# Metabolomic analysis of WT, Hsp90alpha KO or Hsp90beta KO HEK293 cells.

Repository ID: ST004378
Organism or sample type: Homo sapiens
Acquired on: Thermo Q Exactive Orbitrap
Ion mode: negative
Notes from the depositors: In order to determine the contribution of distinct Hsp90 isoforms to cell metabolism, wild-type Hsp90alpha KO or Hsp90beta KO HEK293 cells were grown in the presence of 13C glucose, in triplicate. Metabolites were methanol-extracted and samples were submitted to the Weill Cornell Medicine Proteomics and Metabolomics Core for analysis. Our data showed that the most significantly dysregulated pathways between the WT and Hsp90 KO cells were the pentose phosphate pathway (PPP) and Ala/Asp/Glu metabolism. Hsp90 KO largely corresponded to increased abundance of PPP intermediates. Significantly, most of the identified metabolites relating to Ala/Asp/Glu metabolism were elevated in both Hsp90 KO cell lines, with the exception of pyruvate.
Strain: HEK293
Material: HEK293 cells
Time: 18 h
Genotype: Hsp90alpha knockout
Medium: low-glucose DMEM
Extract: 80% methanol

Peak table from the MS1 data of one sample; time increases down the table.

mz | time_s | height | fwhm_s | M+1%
292.041 | 490 | 2.8e5 | 7 | -
74.025 | 490 | 1.4e5 | 27 | -
216.099 | 490 | 9.6e4 | 11 | -
154.071 | 490 | 8.2e4 | 12 | -
192.055 | 490 | 7.1e4 | 11 | -
261.980 | 490 | 6.6e4 | 6 | -
267.997 | 490 | 6.1e4 | 8 | -
374.044 | 490 | 5.3e4 | 5 | -
119.025 | 490 | 4.4e4 | 45 | -
89.027 | 491 | 3.2e5 | 12 | -
146.966 | 491 | 3.0e5 | 8 | -
211.082 | 491 | 2.9e5 | 13 | -
150.017 | 491 | 2.8e5 | 26 | -
187.038 | 491 | 2.1e5 | 11 | -
92.038 | 491 | 1.6e5 | 16 | -
152.002 | 491 | 1.3e5 | 13 | -
220.093 | 491 | 9.2e4 | 16 | -
189.035 | 491 | 7.7e4 | 8 | -
325.089 | 491 | 6.7e4 | 8 | -
212.018 | 491 | 5.5e4 | 25 | -
265.080 | 491 | 5.4e4 | 10 | -
155.074 | 491 | 4.5e4 | 12 | -
240.049 | 492 | 1.5e5 | 11 | -
285.120 | 492 | 1.1e5 | 11 | -
331.000 | 492 | 9.9e4 | 21 | -
232.020 | 492 | 7.8e4 | 11 | -
226.003 | 492 | 7.6e4 | 8 | -
89.047 | 492 | 6.8e4 | 12 | -
267.096 | 492 | 6.0e4 | 10 | -
443.065 | 492 | 4.9e4 | 22 | -
288.999 | 492 | 4.1e4 | 8 | -
177.092 | 492 | 4.0e4 | 21 | -
258.052 | 492 | 3.5e4 | 11 | -
178.051 | 492 | 3.4e4 | 8 | -
361.063 | 494 | 2.6e5 | 20 | 15
337.018 | 494 | 1.7e5 | 17 | -
187.991 | 494 | 1.6e5 | 27 | -
301.042 | 494 | 1.1e5 | 22 | -
341.066 | 494 | 7.3e4 | 10 | -
147.066 | 494 | 5.9e4 | 13 | -
142.015 | 494 | 4.1e4 | 106 | -
114.003 | 494 | 4.0e4 | 12 | -
128.073 | 495 | 1.6e5 | 17 | -
226.012 | 495 | 1.6e5 | 22 | -
437.049 | 495 | 1.2e5 | 20 | -
339.123 | 495 | 1.2e5 | 18 | -
358.020 | 495 | 9.7e4 | 11 | -
339.015 | 495 | 6.8e4 | 12 | -
512.087 | 495 | 6.7e4 | 11 | -
509.044 | 495 | 5.1e4 | 9 | -
196.022 | 495 | 5.0e4 | 23 | -
287.028 | 495 | 4.7e4 | 11 | -
264.160 | 495 | 4.5e4 | 8 | -
342.043 | 495 | 3.7e4 | 7 | -
355.046 | 496 | 4.1e5 | 16 | 13
364.037 | 496 | 1.8e5 | 12 | -
139.051 | 496 | 1.8e5 | 22 | -
247.994 | 496 | 1.5e5 | 23 | -
490.092 | 496 | 8.2e4 | 11 | 18
199.683 | 496 | 7.0e4 | 14 | -
488.042 | 496 | 6.4e4 | 10 | -
515.061 | 496 | 6.2e4 | 7 | -
732.141 | 496 | 5.6e4 | 10 | -
368.107 | 496 | 5.4e4 | 10 | -
82.030 | 496 | 5.2e4 | 15 | -
129.032 | 497 | 3.9e5 | 15 | 8
227.960 | 497 | 3.3e5 | 7 | -
575.094 | 497 | 2.8e5 | 11 | 34
581.111 | 497 | 2.5e5 | 12 | 30
408.090 | 497 | 2.4e5 | 11 | -
295.033 | 497 | 2.3e5 | 12 | 15
176.056 | 497 | 1.8e5 | 15 | -
339.068 | 497 | 1.7e5 | 16 | -
506.070 | 497 | 1.6e5 | 15 | 14
446.058 | 497 | 1.1e5 | 10 | -
559.116 | 497 | 1.0e5 | 10 | 44
237.091 | 497 | 5.8e4 | 15 | -
218.067 | 497 | 5.1e4 | 7 | -
877.157 | 497 | 5.1e4 | 7 | -
214.016 | 497 | 4.9e4 | 9 | -
131.043 | 497 | 4.5e4 | 12 | -
191.031 | 497 | 4.3e4 | 7 | -
295.025 | 497 | 4.0e4 | 14 | -
135.020 | 497 | 3.9e4 | 15 | -
164.012 | 498 | 1.4e5 | 15 | -
726.126 | 498 | 1.1e5 | 10 | 20
410.087 | 498 | 5.3e4 | 5 | -
338.097 | 498 | 4.7e4 | 4 | -
186.997 | 498 | 4.1e4 | 11 | -
286.024 | 500 | 3.2e5 | 25 | -
165.067 | 500 | 4.8e4 | 34 | -
119.030 | 500 | 4.8e4 | 16 | -
165.075 | 500 | 4.7e4 | 20 | -
597.085 | 500 | 3.7e4 | 9 | -
89.027 | 501 | 1.9e5 | 17 | -
211.038 | 501 | 5.9e4 | 4 | -
166.009 | 501 | 5.2e4 | 11 | -
119.039 | 501 | 4.8e4 | 26 | -
399.018 | 501 | 4.7e4 | 16 | -
127.998 | 502 | 1.2e5 | 7 | -
128.051 | 502 | 6.5e4 | 11 | -
421.071 | 502 | 5.5e4 | 15 | -
253.050 | 502 | 5.0e4 | 23 | -
448.095 | 503 | 2.4e5 | 9 | 21
155.010 | 503 | 1.8e5 | 12 | -
270.047 | 503 | 1.3e5 | 23 | -
442.078 | 503 | 1.3e5 | 9 | -
146.039 | 503 | 1.3e5 | 5 | -
373.056 | 503 | 8.8e4 | 7 | -
599.121 | 503 | 7.7e4 | 6 | -
593.105 | 503 | 7.3e4 | 9 | -
313.044 | 503 | 6.4e4 | 6 | -
426.100 | 503 | 5.1e4 | 6 | -
140.010 | 503 | 3.4e4 | 32 | -
275.088 | 505 | 1.2e5 | 7 | -
293.099 | 505 | 1.0e5 | 6 | -
128.010 | 505 | 1.0e5 | 113 | -
466.105 | 505 | 8.0e4 | 5 | -
208.028 | 505 | 6.5e4 | 14 | -
379.073 | 505 | 5.6e4 | 12 | -
130.014 | 505 | 5.5e4 | 20 | -
245.971 | 505 | 5.0e4 | 9 | -
266.005 | 505 | 4.3e4 | 10 | -
84.045 | 505 | 4.1e4 | 9 | -
310.096 | 505 | 3.6e4 | 14 | -
382.048 | 505 | 3.5e4 | 7 | -
74.025 | 506 | 3.1e5 | 20 | -
148.044 | 506 | 2.0e5 | 6 | -
122.025 | 506 | 1.4e5 | 6 | -
121.039 | 506 | 9.0e4 | 137 | -
131.010 | 506 | 5.5e4 | 9 | -
140.994 | 506 | 4.2e4 | 42 | -
282.034 | 506 | 3.3e4 | 7 | -
316.116 | 507 | 7.8e4 | 22 | -
331.058 | 507 | 7.5e4 | 7 | -
440.165 | 507 | 7.0e4 | 6 | -
368.027 | 508 | 1.0e5 | 28 | -
187.109 | 508 | 8.8e4 | 12 | -
92.037 | 508 | 6.8e4 | 26 | -
155.002 | 510 | 3.1e5 | 51 | -
232.020 | 510 | 9.1e4 | 15 | -
119.039 | 510 | 5.2e4 | 20 | -
239.067 | 510 | 3.7e4 | 84 | -
289.140 | 511 | 3.7e5 | 11 | 15
173.057 | 511 | 1.1e5 | 38 | -
338.109 | 511 | 1.0e5 | 14 | -
371.143 | 511 | 6.0e4 | 10 | -
169.025 | 511 | 4.4e4 | 105 | -
231.006 | 511 | 4.0e4 | 15 | -
482.115 | 511 | 3.8e4 | 11 | -
148.044 | 512 | 1.7e5 | 84 | -
223.093 | 512 | 7.7e4 | 11 | -
143.991 | 512 | 4.7e4 | 12 | -
180.034 | 513 | 3.7e5 | 18 | -
196.074 | 513 | 1.4e5 | 12 | -
128.031 | 513 | 1.2e5 | 11 | -
302.122 | 513 | 9.0e4 | 11 | -
206.103 | 513 | 8.6e4 | 11 | -
198.071 | 513 | 4.5e4 | 13 | -
264.160 | 513 | 3.5e4 | 13 | -
307.151 | 515 | 1.1e5 | 22 | -
413.094 | 515 | 7.8e4 | 15 | -
245.043 | 515 | 6.5e4 | 13 | -
199.098 | 515 | 3.9e4 | 98 | -
178.051 | 515 | 3.9e4 | 98 | -
218.140 | 515 | 3.8e4 | 7 | -
314.119 | 516 | 1.8e5 | 13 | -
423.175 | 516 | 1.0e5 | 10 | -
356.120 | 516 | 7.2e4 | 21 | -
399.130 | 516 | 7.0e4 | 10 | -
492.196 | 516 | 6.6e4 | 11 | -
169.051 | 516 | 3.9e4 | 89 | -
172.062 | 516 | 3.8e4 | 22 | -
220.082 | 516 | 3.4e4 | 22 | -
331.091 | 517 | 3.8e5 | 17 | 20
341.172 | 517 | 3.4e5 | 12 | 20
281.108 | 517 | 1.4e5 | 10 | -
180.056 | 517 | 9.8e4 | 18 | -
185.057 | 517 | 7.9e4 | 27 | -
407.077 | 517 | 5.7e4 | 15 | -
102.028 | 517 | 5.4e4 | 91 | -
341.219 | 517 | 4.4e4 | 9 | -
404.167 | 517 | 4.3e4 | 32 | -
219.098 | 517 | 4.2e4 | 16 | -
118.970 | 517 | 4.1e4 | 18 | -
209.067 | 517 | 3.6e4 | 16 | -
114.003 | 517 | 3.5e4 | 16 | -
412.209 | 518 | 1.2e5 | 6 | -
242.052 | 518 | 1.1e5 | 17 | -
204.124 | 518 | 5.3e4 | 10 | -
155.035 | 518 | 4.8e4 | 79 | -
201.113 | 518 | 4.5e4 | 95 | -
153.056 | 518 | 3.5e4 | 108 | -
105.038 | 518 | 3.3e4 | 28 | -
343.187 | 519 | 3.7e5 | 7 | 19
464.240 | 519 | 3.3e5 | 9 | 31
185.076 | 519 | 2.4e5 | 20 | -
263.097 | 519 | 2.1e5 | 12 | 18
319.143 | 519 | 2.0e5 | 7 | -
366.150 | 519 | 1.0e5 | 12 | -
325.177 | 519 | 9.5e4 | 11 | -
544.227 | 519 | 7.1e4 | 10 | -
321.140 | 519 | 6.9e4 | 6 | -
396.198 | 519 | 5.8e4 | 10 | -
208.119 | 519 | 4.8e4 | 9 | -
506.250 | 519 | 4.7e4 | 5 | -
248.072 | 519 | 4.1e4 | 16 | -
265.044 | 521 | 2.3e5 | 15 | -
122.025 | 521 | 1.7e5 | 12 | -
430.219 | 521 | 1.3e5 | 9 | -
346.162 | 521 | 8.6e4 | 9 | -
312.141 | 521 | 4.9e4 | 6 | -
510.206 | 521 | 3.8e4 | 16 | -
360.130 | 522 | 2.7e5 | 13 | -
161.045 | 522 | 2.2e5 | 30 | -
221.053 | 522 | 2.1e5 | 25 | -
223.050 | 522 | 8.1e4 | 20 | -
216.043 | 522 | 8.0e4 | 12 | -
248.054 | 522 | 6.6e4 | 23 | -
225.055 | 522 | 6.1e4 | 20 | -
522.245 | 522 | 5.6e4 | 10 | -
534.147 | 522 | 5.4e4 | 10 | -
443.131 | 522 | 5.3e4 | 15 | -
113.061 | 522 | 4.4e4 | 69 | -
141.092 | 522 | 4.0e4 | 31 | -
667.301 | 522 | 3.8e4 | 5 | -
184.073 | 522 | 3.5e4 | 27 | -
126.936 | 522 | 3.4e4 | 58 | -
269.249 | 522 | 3.4e4 | 40 | -
150.019 | 522 | 3.4e4 | 27 | -
238.025 | 523 | 3.6e5 | 21 | 13
338.056 | 523 | 3.2e5 | 21 | 16
361.141 | 523 | 2.0e5 | 11 | 24
405.104 | 523 | 2.0e5 | 16 | 20
586.181 | 523 | 1.3e5 | 9 | 27
459.109 | 523 | 1.1e5 | 15 | -
399.096 | 523 | 1.1e5 | 12 | -
418.183 | 523 | 8.6e4 | 46 | -
284.144 | 523 | 8.6e4 | 36 | -
580.164 | 523 | 7.3e4 | 11 | -
71.014 | 523 | 7.1e4 | 37 | -
159.103 | 523 | 6.4e4 | 93 | -
167.066 | 523 | 5.7e4 | 26 | -
564.186 | 523 | 5.2e4 | 6 | -
276.054 | 523 | 4.6e4 | 16 | -
225.062 | 523 | 4.1e4 | 34 | -
206.057 | 523 | 3.6e4 | 87 | -
149.994 | 523 | 3.4e4 | 84 | -
332.129 | 524 | 2.8e5 | 16 | -
163.040 | 524 | 1.4e5 | 18 | -
181.063 | 524 | 1.2e5 | 15 | -
278.043 | 524 | 9.0e4 | 22 | -
391.155 | 524 | 6.3e4 | 17 | -
278.035 | 524 | 6.0e4 | 21 | -
171.981 | 524 | 5.9e4 | 87 | -
546.141 | 524 | 5.6e4 | 10 | -
541.111 | 524 | 5.0e4 | 17 | -
70.030 | 524 | 4.9e4 | 12 | -
203.067 | 525 | 3.9e5 | 12 | 10
149.056 | 525 | 1.3e5 | 20 | -
552.157 | 525 | 1.3e5 | 10 | -
425.088 | 525 | 1.3e5 | 12 | -
147.043 | 525 | 1.3e5 | 15 | -
171.078 | 525 | 1.2e5 | 17 | -
441.081 | 525 | 8.3e4 | 11 | -
209.041 | 525 | 6.9e4 | 9 | -
84.045 | 525 | 6.5e4 | 18 | -
300.025 | 525 | 6.3e4 | 21 | -
357.134 | 525 | 4.3e4 | 9 | -
400.146 | 525 | 4.1e4 | 6 | -
500.126 | 525 | 3.9e4 | 13 | -
120.829 | 525 | 3.7e4 | 7 | -
204.004 | 527 | 4.1e5 | 16 | -
144.030 | 527 | 2.6e5 | 35 | -
392.168 | 527 | 1.6e5 | 14 | 21
322.078 | 527 | 1.3e5 | 20 | 23
192.034 | 527 | 8.9e4 | 38 | -
202.048 | 527 | 7.7e4 | 23 | -
126.905 | 527 | 7.3e4 | 124 | -
407.060 | 527 | 6.9e4 | 17 | -
124.991 | 527 | 6.5e4 | 28 | -
126.056 | 527 | 6.1e4 | 107 | -
256.094 | 527 | 6.0e4 | 14 | -
350.120 | 527 | 4.8e4 | 7 | -
149.045 | 527 | 3.5e4 | 17 | -
365.075 | 527 | 3.5e4 | 9 | -
146.040 | 528 | 2.4e5 | 17 | -
146.041 | 528 | 2.3e5 | 7 | -
431.105 | 528 | 1.4e5 | 12 | -
104.035 | 528 | 1.3e5 | 17 | -
518.137 | 528 | 6.9e4 | 9 | -
391.067 | 528 | 5.1e4 | 10 | -
313.065 | 528 | 4.8e4 | 7 | -
266.005 | 528 | 4.8e4 | 16 | -
244.023 | 528 | 4.8e4 | 15 | -
409.110 | 528 | 4.3e4 | 14 | -
178.015 | 528 | 4.1e4 | 54 | -
344.073 | 529 | 2.2e5 | 29 | -
304.035 | 529 | 2.1e5 | 14 | -
420.059 | 529 | 1.2e5 | 25 | -
146.038 | 529 | 1.0e5 | 15 | -
168.027 | 529 | 8.9e4 | 15 | -
288.057 | 529 | 5.7e4 | 14 | -
507.090 | 529 | 4.6e4 | 15 | -
125.044 | 529 | 3.4e4 | 84 | -
206.001 | 530 | 1.1e5 | 17 | -
250.031 | 530 | 5.3e4 | 15 | -
397.084 | 530 | 3.5e4 | 6 | -
181.025 | 530 | 3.4e4 | 89 | -
310.052 | 532 | 1.0e5 | 15 | -
202.026 | 532 | 8.7e4 | 73 | -
304.090 | 532 | 5.3e4 | 13 | -
119.030 | 532 | 4.5e4 | 9 | -
404.081 | 532 | 4.3e4 | 19 | -
284.052 | 533 | 8.6e4 | 26 | -
132.067 | 533 | 4.7e4 | 18 | -
366.054 | 533 | 4.3e4 | 21 | -
345.077 | 533 | 3.4e4 | 28 | -
218.006 | 534 | 1.4e5 | 58 | -
203.023 | 534 | 1.2e5 | 60 | -
386.038 | 534 | 7.3e4 | 15 | -
320.028 | 534 | 5.6e4 | 16 | -
242.115 | 534 | 4.2e4 | 9 | -
502.062 | 534 | 3.4e4 | 13 | -
174.992 | 535 | 2.4e5 | 38 | -
374.992 | 535 | 5.5e4 | 29 | -
187.010 | 535 | 3.8e4 | 69 | -
426.076 | 535 | 3.8e4 | 23 | -
127.001 | 537 | 2.6e5 | 85 | -
189.040 | 537 | 9.7e4 | 21 | -
256.996 | 537 | 6.5e4 | 36 | -
141.023 | 537 | 3.8e4 | 17 | -
168.078 | 538 | 1.4e5 | 14 | -
97.029 | 538 | 3.8e4 | 69 | -
326.072 | 538 | 3.6e4 | 10 | -
233.078 | 539 | 8.8e4 | 13 | -
334.145 | 539 | 8.1e4 | 13 | -
114.031 | 539 | 7.3e4 | 17 | -
360.093 | 539 | 5.5e4 | 13 | -
359.015 | 539 | 4.9e4 | 31 | -
259.059 | 539 | 4.5e4 | 12 | -
150.023 | 539 | 3.8e4 | 11 | -
215.067 | 539 | 3.7e4 | 9 | -
102.056 | 541 | 3.0e5 | 27 | -
252.085 | 541 | 7.0e4 | 18 | -
220.996 | 541 | 5.0e4 | 58 | -
315.026 | 541 | 4.5e4 | 15 | -
194.956 | 541 | 4.4e4 | 38 | -
193.013 | 541 | 4.3e4 | 13 | -
312.106 | 541 | 4.1e4 | 19 | -
289.070 | 541 | 3.7e4 | 17 | -
155.046 | 542 | 4.1e5 | 23 | 7
239.040 | 542 | 3.1e5 | 15 | 10
321.043 | 542 | 1.1e5 | 15 | -
201.088 | 542 | 6.2e4 | 13 | -
178.978 | 542 | 4.0e4 | 54 | -
346.044 | 542 | 3.8e4 | 19 | -
173.093 | 543 | 2.9e5 | 14 | 9
186.113 | 543 | 2.9e5 | 19 | 11
313.114 | 543 | 9.3e4 | 14 | -
214.996 | 543 | 9.1e4 | 15 | -
140.010 | 543 | 5.0e4 | 28 | -
255.096 | 543 | 4.3e4 | 15 | -
376.118 | 543 | 3.9e4 | 10 | -
216.992 | 543 | 3.6e4 | 21 | -
334.088 | 543 | 3.5e4 | 18 | -
242.014 | 543 | 3.4e4 | 9 | -
283.029 | 544 | 1.7e5 | 36 | -
381.009 | 544 | 1.4e5 | 35 | -
250.087 | 544 | 1.2e5 | 14 | -
328.125 | 544 | 1.0e5 | 17 | -
253.093 | 544 | 9.2e4 | 14 | -
189.096 | 544 | 4.1e4 | 5 | -
296.998 | 544 | 3.9e4 | 12 | -
310.114 | 544 | 3.6e4 | 18 | -
225.066 | 546 | 2.2e5 | 15 | -
145.062 | 546 | 1.6e5 | 13 | -
186.088 | 546 | 1.4e5 | 14 | -
247.113 | 546 | 7.9e4 | 13 | -
222.065 | 546 | 5.0e4 | 18 | -
397.029 | 546 | 4.1e4 | 13 | -
103.015 | 546 | 3.7e4 | 30 | -
223.020 | 547 | 3.8e5 | 37 | -
192.958 | 547 | 1.3e5 | 40 | -
246.109 | 547 | 6.8e4 | 13 | -
176.981 | 547 | 5.4e4 | 36 | -
119.030 | 547 | 4.1e4 | 14 | -
299.006 | 548 | 3.8e5 | 37 | 10
241.093 | 548 | 1.3e5 | 18 | -
202.987 | 548 | 8.9e4 | 65 | -
365.031 | 548 | 6.3e4 | 35 | -
219.977 | 548 | 5.5e4 | 37 | -
323.096 | 548 | 5.4e4 | 14 | -
463.012 | 548 | 4.9e4 | 32 | -
352.105 | 548 | 3.9e4 | 33 | -
157.025 | 550 | 4.0e5 | 15 | 9
305.023 | 550 | 1.4e5 | 32 | -
195.044 | 550 | 1.4e5 | 19 | -
173.057 | 550 | 1.3e5 | 15 | -
263.012 | 550 | 6.4e4 | 33 | -
